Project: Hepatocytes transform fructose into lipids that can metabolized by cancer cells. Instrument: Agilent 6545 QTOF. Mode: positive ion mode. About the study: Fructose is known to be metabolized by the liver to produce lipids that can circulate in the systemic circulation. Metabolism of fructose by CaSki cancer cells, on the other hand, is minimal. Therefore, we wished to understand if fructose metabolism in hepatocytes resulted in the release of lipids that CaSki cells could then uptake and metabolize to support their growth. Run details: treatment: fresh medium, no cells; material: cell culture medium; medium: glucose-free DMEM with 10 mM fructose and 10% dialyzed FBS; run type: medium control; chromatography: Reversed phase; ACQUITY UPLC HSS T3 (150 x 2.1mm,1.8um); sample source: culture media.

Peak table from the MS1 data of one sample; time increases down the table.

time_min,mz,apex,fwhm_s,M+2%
22.18,724.7,6.7e2,6,-
22.18,659.5,4.5e2,6,-
22.21,216.9,3.1e2,7,-
22.22,369.4,5.0e2,15,-
22.23,1309.2,3.3e2,5,-
22.27,220.9,3.2e2,3,-
22.29,680.6,4.1e2,4,-
22.30,773.6,3.6e2,3,-
22.30,288.9,3.3e2,9,-
22.31,679.6,6.9e2,5,-
22.31,936.6,3.3e2,11,-
22.36,836.6,3.2e2,3,-
22.38,304.3,3.1e2,6,-
22.38,257.1,2.9e2,6,-
22.42,892.5,4.0e2,74,-
22.42,792.6,2.8e2,4,-
22.44,748.5,3.9e2,33,-
22.47,757.6,3.2e2,4,-
22.49,752.7,4.5e2,5,-
22.49,288.9,4.0e2,4,-
22.49,686.6,5.6e2,5,-
22.49,257.1,2.9e2,4,-
22.50,663.6,3.6e2,3,-
22.51,744.5,3.1e2,5,-
22.52,295.2,3.5e2,4,-
22.53,501.4,3.0e2,4,-
22.57,369.4,5.8e2,7,-
22.58,304.3,4.3e2,5,-
22.60,371.2,3.5e2,6,-
22.63,690.6,4.4e2,6,-
22.64,284.3,4.6e2,41,-
22.64,440.4,3.5e2,8,-
22.66,908.6,2.8e2,4,-
22.67,700.4,2.8e2,6,-
22.68,892.5,3.8e2,29,-
22.70,864.5,3.4e2,4,-
22.73,836.6,2.6e2,3,-
22.74,748.5,3.7e2,16,-
22.75,766.7,6.4e2,3,-
22.78,297.2,4.0e2,3,-
22.79,369.4,3.9e2,5,-
22.79,279.2,3.4e2,4,-
22.88,515.4,4.4e2,13,-
22.88,693.6,2.8e2,5,-
22.89,792.6,3.2e2,6,-
22.92,257.1,3.0e2,8,-
22.96,936.6,3.6e2,27,-
22.98,440.4,3.7e2,10,-
22.98,700.4,2.6e2,2,-
22.98,227.0,3.9e2,11,-
22.99,284.3,4.0e2,33,-
23.00,367.3,4.6e2,4,-
23.01,722.5,3.8e2,4,-
23.01,1189.3,3.3e2,2,-
23.09,716.4,4.0e2,70,-
23.12,918.7,3.9e2,7,-
23.14,901.7,5.1e2,5,-
23.14,440.4,3.8e2,10,-
23.15,526.4,2.6e2,4,-
23.17,687.6,5.8e2,7,-
23.17,716.4,4.3e2,9,-
23.17,766.6,2.5e2,4,-
23.23,700.6,5.1e2,6,-
23.23,768.7,3.0e2,8,-
23.24,515.4,4.1e2,9,-
23.25,705.6,6.8e2,5,-
23.25,770.7,4.0e2,4,-
23.25,792.6,3.2e2,4,-
23.28,371.2,2.5e2,4,-
23.29,440.4,3.3e2,11,-
23.32,799.7,3.3e2,6,-
23.34,836.6,2.6e2,4,-
23.37,515.4,4.0e2,8,-
23.37,672.4,3.9e2,4,-
23.38,820.7,6.3e2,7,-
23.41,821.7,3.5e2,8,-
23.42,1129.3,3.4e2,3,-
23.42,782.7,3.4e2,7,-
23.43,877.7,5.0e2,4,-
23.43,820.7,4.6e2,2,-
23.43,529.4,2.6e2,4,-
23.44,942.8,4.5e2,3,-
23.44,936.6,3.8e2,15,-
23.44,1130.3,2.8e2,2,-
23.46,903.7,5.6e2,5,-
23.46,968.9,3.1e2,3,-
23.46,672.4,3.2e2,3,-
23.46,487.4,2.9e2,5,-
23.49,813.7,3.3e2,6,-
23.51,808.7,6.4e2,9,-
23.55,834.8,4.4e2,8,-
23.55,952.6,2.5e2,5,-
23.56,515.4,6.3e2,20,-
23.56,792.6,3.1e2,5,-
23.58,672.4,2.9e2,3,-
23.59,835.8,3.7e2,4,-
23.61,700.4,3.0e2,9,-
23.62,440.4,3.7e2,12,-
23.63,672.4,3.4e2,10,-
23.64,478.4,3.8e2,12,-
